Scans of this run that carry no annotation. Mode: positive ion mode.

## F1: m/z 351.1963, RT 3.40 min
349.1935 <100> 349.1549 <30> 332.1066 <20> 307.1347 <20> 293.1000 <20> 247.7659 <23> 217.1429 <20> 149.0964 <24>
115.0502 <19> 95.0831 <20>

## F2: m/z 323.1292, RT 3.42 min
321.1618 <67> 311.1965 <53> 303.0714 <100> 285.0595 <62> 271.1409 <45> 265.0988 <67> 221.1158 <57> 189.0498 <45>
165.0857 <45> 117.0592 <48>

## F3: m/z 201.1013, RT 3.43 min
183.1000 <15> 165.0883 <4> 155.1050 <3> 147.0628 <5> 137.0932 <4> 130.0548 <7> 129.0527 <70> 112.0458 <6>
111.0423 <100> 101.0579 <38>

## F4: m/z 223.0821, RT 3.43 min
209.0717 <59> 203.0208 <64> 200.0862 <64> 185.0113 <100> 178.0690 <59> 174.0697 <57> 159.0228 <59> 134.0540 <57>
133.1050 <57> 124.0438 <57>

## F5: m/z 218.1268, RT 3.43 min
203.1107 <3> 202.1140 <13> 201.1105 <100> 184.1034 <4> 183.0989 <16> 165.0866 <3> 137.0937 <4> 129.0534 <24>
112.0456 <4> 111.0421 <17>

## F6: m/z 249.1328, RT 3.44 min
247.0841 <52> 229.0867 <76> 219.1189 <54> 218.0783 <56> 205.0920 <50> 191.1001 <54> 183.0594 <70> 131.0756 <54>
123.0772 <100> 98.9742 <50>

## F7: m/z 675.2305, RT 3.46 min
365.1329 <29> 337.1019 <10> 335.1800 <6> 327.1565 <11> 314.0930 <11> 313.0901 <82> 295.0772 <10> 169.0471 <15>
151.0377 <100> 137.0574 <16>

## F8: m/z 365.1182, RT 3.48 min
363.2169 <52> 363.1707 <100> 348.2271 <63> 243.1013 <83> 218.0988 <52> 207.0956 <69> 197.1246 <50> 195.0940 <69>
150.1104 <52> 107.0467 <52>

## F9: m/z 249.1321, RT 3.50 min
247.0818 <100> 231.1426 <42> 206.0811 <50> 189.0497 <40> 168.0708 <43> 117.0721 <43> 110.9712 <47> 109.0614 <43>
97.9877 <45> 97.0610 <47>

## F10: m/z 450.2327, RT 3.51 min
413.2839 <33> 401.1814 <35> 397.1862 <36> 286.1111 <44> 247.0812 <45> 237.1510 <33> 219.1070 <37> 211.0639 <61>
201.0932 <100> 155.1043 <68>

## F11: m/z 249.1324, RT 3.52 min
240.1455 <96> 229.1248 <89> 215.0325 <85> 201.0744 <89> 191.1467 <81> 187.0703 <100> 146.0292 <81> 145.0985 <85>
137.0632 <85> 99.0473 <89>

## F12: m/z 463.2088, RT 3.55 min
391.1896 <27> 373.1767 <35> 349.1772 <71> 331.1688 <25> 319.1699 <24> 307.1682 <100> 283.1671 <69> 173.0562 <21>
131.0469 <30> 107.0477 <66>

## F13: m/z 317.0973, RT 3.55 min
260.0974 <9> 251.0921 <13> 185.0367 <9> 158.9894 <8> 150.0631 <17> 149.0579 <100> 107.0473 <15> 106.0343 <8>
105.0326 <26> 98.9761 <10>

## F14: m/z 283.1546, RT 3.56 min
281.1556 <11> 267.1388 <8> 190.1283 <7> 189.1255 <23> 175.1047 <9> 149.0575 <7> 147.0793 <12> 133.0630 <11>
108.0510 <10> 107.0473 <100>

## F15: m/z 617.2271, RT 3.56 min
615.2416 <78> 463.1173 <60> 425.2713 <62> 391.9890 <62> 382.1322 <60> 349.2038 <100> 322.1211 <62> 303.1855 <62>
284.1627 <62> 107.0851 <78>

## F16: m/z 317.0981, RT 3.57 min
299.1441 <11> 283.1917 <9> 279.1910 <10> 151.0643 <10> 150.0620 <10> 149.0574 <100> 142.0872 <9> 106.0350 <8>
105.0723 <9> 105.0309 <29>

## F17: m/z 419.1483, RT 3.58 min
401.1547 <25> 383.1472 <40> 265.1057 <27> 247.0949 <21> 235.0948 <38> 217.0828 <54> 205.0835 <100> 173.0580 <27>
167.0688 <27> 117.0684 <23>

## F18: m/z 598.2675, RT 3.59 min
595.3379 <10> 523.3154 <10> 493.8518 <9> 435.1807 <11> 289.2020 <9> 283.1548 <15> 237.0867 <8> 184.0711 <100>
124.9955 <18> 104.1045 <9>

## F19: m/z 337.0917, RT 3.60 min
335.2153 <75> 335.1848 <100> 327.2224 <38> 319.1165 <27> 317.1649 <25> 287.1129 <25> 193.1199 <30> 164.1376 <24>
125.0578 <23> 105.0315 <27>

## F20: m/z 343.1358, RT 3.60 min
311.1848 <8> 307.1866 <11> 271.0950 <12> 262.0775 <8> 211.0367 <7> 171.0982 <10> 169.0982 <7> 164.0736 <21>
163.0733 <100> 105.0322 <48>

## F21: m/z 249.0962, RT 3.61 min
247.1335 <100> 236.1172 <57> 219.0805 <53> 214.0831 <59> 202.1217 <61> 190.0996 <63> 185.0824 <57> 177.0887 <57>
111.0361 <98> 107.0460 <73>

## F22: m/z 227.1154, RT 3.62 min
209.1177 <38> 181.1206 <66> 164.1140 <29> 163.1102 <100> 149.0571 <50> 145.1016 <26> 135.1140 <47> 129.0669 <31>
107.0845 <18> 107.0471 <18>

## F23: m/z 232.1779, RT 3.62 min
225.0562 <6> 214.1723 <9> 198.0747 <6> 188.0560 <6> 171.1356 <70> 133.1007 <6> 127.1093 <9> 108.0934 <5>
106.0846 <100> 105.0315 <8>

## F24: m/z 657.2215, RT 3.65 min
344.1033 <9> 343.1001 <46> 339.1564 <9> 321.1470 <12> 199.0587 <16> 182.0505 <24> 181.0480 <100> 153.0530 <7>
149.0585 <7> 107.0472 <7>

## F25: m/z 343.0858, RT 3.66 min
311.2184 <11> 304.1415 <5> 247.0964 <5> 211.1753 <8> 199.0608 <8> 185.0742 <5> 181.0493 <11> 163.0739 <100>
149.0647 <6> 105.0320 <41>

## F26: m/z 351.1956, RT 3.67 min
349.1973 <100> 331.1941 <15> 317.2072 <14> 315.1935 <14> 273.1842 <14> 242.0936 <13> 239.1329 <13> 226.1194 <13>
169.1292 <12> 159.1155 <18>

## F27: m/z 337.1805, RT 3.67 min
335.2163 <37> 335.1793 <100> 313.1038 <29> 221.1542 <27> 209.1118 <22> 181.0876 <22> 148.9337 <22> 144.0896 <21>
135.0826 <27> 105.0682 <41>

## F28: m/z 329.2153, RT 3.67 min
327.0714 <12> 293.2053 <12> 291.2007 <15> 279.1921 <26> 270.0844 <16> 267.1501 <11> 260.2044 <11> 257.1889 <16>
149.0567 <100> 105.0308 <33>

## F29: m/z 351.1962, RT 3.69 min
349.1989 <100> 349.1589 <20> 333.0892 <13> 317.2076 <12> 272.1024 <12> 263.0917 <44> 210.1009 <12> 183.1003 <13>
141.1645 <11> 130.0763 <11>

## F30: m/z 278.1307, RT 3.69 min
265.0942 <17> 247.0827 <39> 230.0770 <18> 229.0721 <31> 211.0609 <29> 210.0987 <26> 201.0946 <33> 185.0883 <20>
155.1042 <100> 137.0935 <20>

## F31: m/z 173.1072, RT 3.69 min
156.1088 <17> 155.1045 <100> 137.0940 <20> 127.1093 <12> 119.0844 <7> 117.0657 <6> 109.0989 <25> 99.0398 <6>
95.0844 <22> 93.0679 <6>

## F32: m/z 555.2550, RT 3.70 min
553.3359 <23> 401.1820 <75> 384.1722 <25> 383.1707 <100> 247.0847 <20> 230.0739 <14> 229.0731 <28> 217.0788 <13>
211.0601 <19> 203.0941 <15>

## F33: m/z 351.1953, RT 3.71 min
349.1959 <100> 349.1611 <34> 333.1978 <13> 317.2087 <13> 249.1448 <15> 195.1449 <11> 177.0888 <11> 163.0849 <11>
152.1063 <11> 106.0795 <11>

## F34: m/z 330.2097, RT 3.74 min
312.2027 <10> 297.0823 <10> 296.1955 <10> 275.1959 <14> 225.1698 <10> 213.0403 <11> 149.0578 <100> 136.1199 <10>
123.0781 <10> 105.0310 <21>

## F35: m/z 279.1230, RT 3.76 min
261.1254 <42> 251.1048 <70> 238.0954 <45> 237.0883 <94> 225.0878 <100> 224.0749 <45> 211.0712 <71> 197.0532 <61>
178.0723 <44> 153.0675 <41>

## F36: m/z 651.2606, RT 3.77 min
491.7092 <14> 491.2075 <12> 355.1535 <12> 338.1387 <22> 338.1037 <23> 337.1384 <57> 337.1018 <100> 336.1833 <10>
335.1799 <14> 184.0714 <9>

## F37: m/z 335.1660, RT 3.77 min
317.1025 <20> 303.1371 <20> 299.1075 <22> 297.1473 <27> 205.0664 <20> 151.0668 <31> 150.0603 <23> 149.0585 <100>
133.0981 <37> 127.0825 <23>

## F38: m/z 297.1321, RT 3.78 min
280.1374 <30> 279.1349 <100> 261.1256 <27> 238.0939 <30> 237.0878 <69> 223.0727 <25> 211.0725 <32> 209.1143 <36>
169.0628 <21> 125.0568 <22>

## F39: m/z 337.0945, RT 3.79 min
335.2144 <12> 335.1801 <100> 318.1708 <5> 234.1479 <5> 223.0951 <5> 219.1454 <5> 215.1405 <6> 126.8361 <5>
116.9990 <9> 109.0985 <5>

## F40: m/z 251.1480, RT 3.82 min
249.1450 <100> 242.0732 <31> 235.1639 <41> 217.1221 <24> 180.0403 <27> 136.0688 <25> 115.0535 <28> 113.0945 <30>
97.0668 <26> 95.0481 <27>

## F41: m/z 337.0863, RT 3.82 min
335.2202 <23> 335.1815 <100> 215.0180 <20> 201.1251 <20> 179.0041 <19> 155.0712 <22> 131.1305 <19> 123.0736 <28>
117.0011 <19> 107.0851 <21>

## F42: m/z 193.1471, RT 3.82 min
191.1064 <5> 175.1441 <8> 135.1146 <15> 125.0266 <5> 123.0422 <20> 121.0639 <5> 119.0806 <5> 107.0847 <9>
106.0340 <8> 105.0321 <100>

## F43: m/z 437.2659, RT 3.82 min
435.2669 <100> 435.2259 <97> 418.2241 <25> 322.1461 <26> 296.0994 <28> 291.1731 <25> 228.0938 <25> 213.1475 <25>
203.0980 <25> 166.9977 <24>

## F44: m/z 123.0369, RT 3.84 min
106.0343 <11> 105.0319 <100> 93.0679 <10>

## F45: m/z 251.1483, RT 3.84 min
249.1455 <100> 249.1006 <16> 233.1468 <36> 222.1087 <18> 215.1345 <16> 209.0542 <16> 189.0523 <14> 186.0763 <20>
105.0315 <16> 101.0199 <16>

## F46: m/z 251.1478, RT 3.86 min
249.1426 <100> 245.1034 <42> 203.0923 <51> 191.1769 <36> 189.1289 <39> 166.9771 <41> 165.0456 <36> 125.0911 <36>
121.0637 <42> 105.0350 <46>

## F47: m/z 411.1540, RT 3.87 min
409.2247 <13> 377.2330 <10> 374.2223 <10> 373.2137 <9> 351.1404 <12> 218.0874 <25> 217.0804 <100> 160.9893 <9>
148.9677 <8> 109.1462 <9>

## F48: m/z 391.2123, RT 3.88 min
374.2200 <24> 373.2202 <100> 356.2133 <17> 355.2141 <37> 251.0457 <15> 245.1380 <35> 231.1230 <41> 217.1415 <17>
213.1086 <25> 171.0975 <15>

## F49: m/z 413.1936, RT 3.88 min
411.1614 <100> 396.2835 <54> 293.1458 <54> 219.1293 <59> 217.0801 <96> 171.1131 <76> 167.0967 <83> 161.1307 <61>
151.1084 <76> 123.0472 <100>

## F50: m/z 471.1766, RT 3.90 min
359.1390 <6> 310.1512 <32> 309.1471 <100> 262.1094 <12> 261.1086 <43> 235.0749 <11> 233.0760 <16> 214.1066 <9>
206.0697 <8> 178.9962 <7>

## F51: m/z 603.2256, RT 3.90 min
367.1373 <4> 366.1368 <20> 365.1347 <100> 361.0329 <4> 321.7111 <5> 277.0765 <4> 265.0803 <4> 262.1452 <5>
261.1092 <14> 129.0699 <4>

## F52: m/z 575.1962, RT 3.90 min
486.1505 <7> 426.2685 <7> 366.1378 <7> 365.1322 <8> 338.1050 <33> 337.1025 <100> 335.1816 <11> 262.1089 <10>
261.1090 <49> 159.0779 <7>

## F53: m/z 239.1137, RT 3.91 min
221.1521 <9> 207.0699 <7> 195.0986 <7> 181.0502 <7> 178.0770 <7> 175.1141 <7> 164.0768 <19> 163.0734 <100>
123.0757 <7> 105.0318 <46>

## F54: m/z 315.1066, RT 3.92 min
313.1604 <19> 301.0982 <9> 212.2007 <21> 178.0929 <12> 177.0861 <12> 150.0619 <11> 149.0964 <8> 149.0589 <100>
105.0313 <52> 99.0454 <8>

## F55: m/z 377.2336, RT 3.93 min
360.2444 <31> 359.2416 <100> 341.2325 <11> 285.2000 <11> 267.1982 <12> 217.1415 <61> 195.1199 <10> 143.1052 <13>
125.0946 <25> 107.0852 <13>

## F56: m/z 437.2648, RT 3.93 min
435.2677 <100> 435.2393 <56> 255.0762 <29> 229.1370 <29> 227.1229 <78> 223.0934 <30> 172.0975 <32> 166.0024 <32>
141.1385 <31> 121.0637 <33>

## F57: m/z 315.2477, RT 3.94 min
313.1584 <11> 213.2013 <13> 212.1972 <84> 177.0923 <10> 150.0636 <25> 149.0578 <100> 111.0445 <7> 106.0349 <14>
105.0314 <28> 98.9742 <6>

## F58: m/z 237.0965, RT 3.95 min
220.1337 <6> 219.1470 <8> 200.0805 <4> 198.9740 <4> 164.0761 <7> 163.0736 <100> 116.9968 <4> 115.0523 <3>
106.0371 <7> 105.0326 <76>

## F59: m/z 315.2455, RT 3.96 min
313.1570 <12> 249.0286 <6> 241.0832 <7> 238.1042 <6> 222.1222 <7> 183.1078 <6> 150.0608 <24> 149.0572 <100>
106.0365 <9> 105.0313 <33>

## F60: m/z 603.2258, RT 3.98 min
385.1151 <6> 367.1481 <4> 366.1364 <22> 365.1335 <100> 333.2017 <4> 262.1104 <4> 261.1080 <18> 258.1003 <8>
215.0172 <5> 187.1166 <5>

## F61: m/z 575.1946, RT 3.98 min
358.0818 <19> 341.0757 <7> 340.0644 <7> 339.1112 <6> 338.1045 <21> 337.1034 <100> 335.1799 <6> 296.0995 <4>
262.1055 <5> 261.1067 <54>

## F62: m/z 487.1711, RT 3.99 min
485.2683 <8> 326.1451 <31> 325.1400 <100> 262.1053 <6> 261.1092 <26> 249.1499 <7> 153.0515 <7> 137.0586 <8>
131.0481 <7> 107.0467 <8>

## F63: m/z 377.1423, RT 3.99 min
375.1820 <5> 361.2305 <5> 295.1868 <5> 295.0835 <5> 259.1048 <12> 258.0985 <100> 205.0789 <5> 191.0601 <6>
179.0010 <6> 105.0312 <12>

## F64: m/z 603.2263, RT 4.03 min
428.2040 <4> 366.1357 <27> 365.1942 <7> 365.1327 <100> 307.1066 <4> 262.1057 <5> 261.1083 <29> 246.0476 <3>
243.8601 <3> 201.0519 <4>

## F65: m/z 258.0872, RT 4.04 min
241.1313 <7> 240.1289 <17> 239.1257 <76> 197.0106 <12> 164.0757 <15> 163.0737 <100> 160.9904 <9> 117.0886 <21>
106.0325 <6> 105.0313 <40>

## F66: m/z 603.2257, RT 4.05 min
507.2496 <4> 470.2817 <4> 366.2307 <4> 366.1356 <26> 365.1330 <100> 262.1132 <10> 261.1065 <20> 239.1289 <5>
178.9962 <4> 125.0979 <5>

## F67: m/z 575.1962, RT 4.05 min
359.0864 <9> 358.0792 <33> 340.0681 <24> 338.1060 <16> 337.1025 <100> 335.1870 <8> 262.1131 <17> 261.1066 <63>
197.0092 <12> 160.9905 <7>

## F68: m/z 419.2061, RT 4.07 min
402.2169 <41> 401.2150 <100> 387.2360 <31> 383.2046 <33> 304.0830 <10> 245.1359 <69> 231.1196 <19> 228.1281 <15>
227.1267 <57> 213.1107 <34>

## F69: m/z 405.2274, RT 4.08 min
388.2358 <28> 387.2345 <100> 369.2256 <31> 261.1095 <13> 246.1391 <30> 245.1360 <68> 227.1245 <34> 217.1421 <74>
199.0975 <15> 171.0983 <17>

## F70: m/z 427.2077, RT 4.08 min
413.2182 <82> 395.2737 <78> 393.2144 <100> 391.2732 <78> 371.1477 <78> 283.1149 <68> 261.1070 <75> 211.0925 <85>
165.9717 <70> 153.0953 <70>

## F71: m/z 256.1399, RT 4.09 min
239.1285 <8> 194.0772 <5> 169.0607 <5> 164.0766 <20> 163.0737 <100> 119.0835 <6> 117.0900 <16> 106.0357 <9>
105.0724 <6> 105.0312 <29>

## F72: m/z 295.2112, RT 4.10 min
293.1697 <40> 278.2198 <27> 277.2136 <100> 259.2043 <23> 189.1117 <24> 171.1004 <35> 163.1473 <23> 161.1279 <21>
153.0903 <23> 137.0930 <26>

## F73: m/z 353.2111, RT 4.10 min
351.2083 <100> 293.1750 <27> 289.1041 <28> 283.8781 <28> 236.0563 <26> 235.0493 <26> 226.1434 <28> 224.0881 <29>
223.1189 <26> 143.1081 <27>

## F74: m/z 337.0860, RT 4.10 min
335.2138 <100> 335.1855 <42> 312.0881 <27> 304.0101 <31> 256.1061 <27> 215.1026 <30> 194.1076 <29> 153.0256 <26>
137.0982 <27> 109.1026 <29>

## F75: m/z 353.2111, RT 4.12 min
351.2076 <100> 330.1204 <30> 315.1935 <29> 250.8484 <29> 221.1217 <28> 220.1029 <28> 209.1147 <29> 205.1176 <28>
157.1080 <32> 149.0648 <30>

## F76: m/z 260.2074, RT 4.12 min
218.0871 <12> 217.0786 <14> 200.1733 <39> 199.1679 <100> 198.0776 <12> 177.0490 <14> 113.0670 <11> 109.0610 <11>
106.0848 <25> 99.0454 <11>

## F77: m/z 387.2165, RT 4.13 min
369.2257 <52> 301.2224 <48> 293.2054 <47> 245.1355 <56> 227.1237 <55> 199.1317 <56> 189.1108 <93> 171.1006 <100>
125.0934 <73> 109.0963 <67>

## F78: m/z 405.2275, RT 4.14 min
389.2429 <6> 388.2375 <22> 387.2355 <100> 369.2234 <19> 245.1371 <30> 227.1268 <15> 217.1419 <18> 189.1102 <10>
171.0989 <12> 125.0935 <8>

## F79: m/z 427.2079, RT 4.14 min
425.2426 <100> 407.2742 <31> 377.2278 <24> 325.1362 <25> 305.1550 <30> 225.1469 <24> 209.1463 <29> 133.1027 <23>
123.0400 <25> 89.0387 <28>

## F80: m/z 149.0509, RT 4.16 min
137.0633 <14> 132.0007 <12> 106.0324 <14> 105.0315 <100> 96.0295 <14> 95.1180 <16>

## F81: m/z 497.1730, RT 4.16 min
495.3137 <10> 461.3229 <7> 461.2857 <6> 437.1713 <8> 369.2006 <6> 262.1102 <18> 261.1081 <100> 256.1348 <6>
193.0233 <6> 133.0912 <7>

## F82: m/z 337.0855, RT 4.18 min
335.2156 <100> 313.0865 <16> 261.1677 <16> 261.0552 <18> 167.1058 <16> 156.0856 <16> 129.0648 <19> 105.0357 <17>
103.0584 <18> 91.0479 <16>

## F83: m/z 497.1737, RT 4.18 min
437.1867 <13> 418.1636 <9> 365.1397 <9> 337.1020 <11> 323.1522 <9> 269.1412 <9> 262.1118 <12> 261.1068 <100>
259.0893 <10> 99.0415 <8>

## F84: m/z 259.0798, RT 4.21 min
257.2448 <100> 225.1519 <56> 218.1166 <62> 198.0190 <56> 167.1392 <64> 165.1276 <72> 160.9970 <77> 151.1085 <59>
127.1095 <59> 105.0316 <90>

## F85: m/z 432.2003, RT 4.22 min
415.2307 <66> 398.2298 <12> 397.2228 <33> 377.2667 <12> 296.1571 <15> 295.1511 <32> 245.1360 <100> 235.1312 <67>
228.1292 <14> 227.1280 <39>

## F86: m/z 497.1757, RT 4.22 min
495.2720 <17> 495.2144 <14> 421.1816 <11> 292.3450 <10> 263.1236 <14> 262.1190 <10> 261.1066 <100> 260.0956 <20>
259.0910 <70> 135.0798 <14>

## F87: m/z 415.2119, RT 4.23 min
397.2188 <65> 310.1103 <13> 261.1050 <48> 259.0945 <19> 228.1287 <22> 227.1244 <100> 189.1087 <73> 171.0999 <80>
125.0933 <48> 109.1001 <17>

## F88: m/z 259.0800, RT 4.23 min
257.2433 <51> 257.0775 <53> 227.0532 <69> 211.0600 <51> 193.0565 <49> 187.1420 <55> 166.0229 <51> 164.0746 <100>
150.0009 <49> 106.0337 <47>

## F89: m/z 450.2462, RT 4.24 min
415.2303 <56> 398.2320 <10> 397.2189 <27> 247.1373 <8> 246.1375 <15> 245.1355 <100> 228.1297 <12> 227.1249 <50>
125.0921 <7> 97.1009 <6>

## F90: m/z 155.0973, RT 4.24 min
138.0981 <7> 137.0943 <36> 119.0822 <6> 110.1019 <22> 109.0996 <100> 109.0632 <4> 107.0852 <4> 99.0440 <4>
95.0836 <10> 95.0466 <5>

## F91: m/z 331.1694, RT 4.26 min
329.2775 <10> 249.0380 <13> 226.2138 <23> 196.0959 <12> 195.0959 <18> 177.0851 <54> 150.0615 <20> 149.0568 <100>
137.0576 <9> 105.0309 <32>

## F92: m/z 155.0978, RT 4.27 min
147.0594 <5> 140.0588 <6> 137.0939 <34> 119.0842 <6> 110.1039 <10> 109.0999 <100> 100.0512 <5> 99.0435 <7>
97.0630 <7> 95.0844 <15>

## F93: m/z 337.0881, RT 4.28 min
335.2151 <100> 335.1753 <27> 335.1062 <21> 319.1913 <23> 258.0995 <25> 257.1923 <22> 236.0960 <22> 151.1060 <21>
124.0062 <22> 107.0482 <25>

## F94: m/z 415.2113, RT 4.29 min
397.2202 <50> 261.1107 <10> 228.1282 <20> 227.1258 <100> 190.1170 <15> 189.1106 <46> 172.1115 <11> 171.0990 <30>
125.0941 <43> 123.0759 <10>

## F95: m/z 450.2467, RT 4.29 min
417.2334 <7> 416.2338 <24> 415.2302 <100> 398.2224 <11> 397.2213 <29> 246.1410 <7> 245.1358 <45> 228.1289 <12>
227.1255 <67> 125.0945 <12>

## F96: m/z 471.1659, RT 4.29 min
452.2717 <48> 436.2822 <38> 405.1668 <38> 261.1062 <100> 247.1655 <40> 245.0665 <41> 233.0740 <41> 227.0559 <63>
209.0465 <93> 191.0589 <33>

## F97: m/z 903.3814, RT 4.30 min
473.1897 <10> 472.1947 <26> 471.1872 <100> 319.1066 <19> 301.0954 <21> 283.0834 <14> 263.0795 <27> 245.0697 <24>
227.0572 <24> 209.0445 <15>

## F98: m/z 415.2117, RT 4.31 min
399.0829 <32> 397.2223 <37> 373.1998 <35> 261.1077 <65> 228.1260 <30> 227.1270 <95> 189.1092 <35> 171.0962 <100>
125.0953 <31> 121.1010 <34>

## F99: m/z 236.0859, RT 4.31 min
234.0798 <26> 216.0836 <7> 215.0561 <6> 209.0439 <8> 177.1259 <7> 163.0721 <100> 117.0885 <8> 109.1006 <6>
109.0632 <6> 105.0309 <22>

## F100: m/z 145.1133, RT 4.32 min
133.9574 <24> 127.1117 <45> 127.0498 <31> 122.0164 <23> 117.0883 <79> 115.0727 <74> 115.0076 <23> 109.1012 <37>
107.0832 <20> 103.0737 <100>

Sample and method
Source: Homo sapiens
Mass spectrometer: maXis
Sample: material: skin swab
Dataset: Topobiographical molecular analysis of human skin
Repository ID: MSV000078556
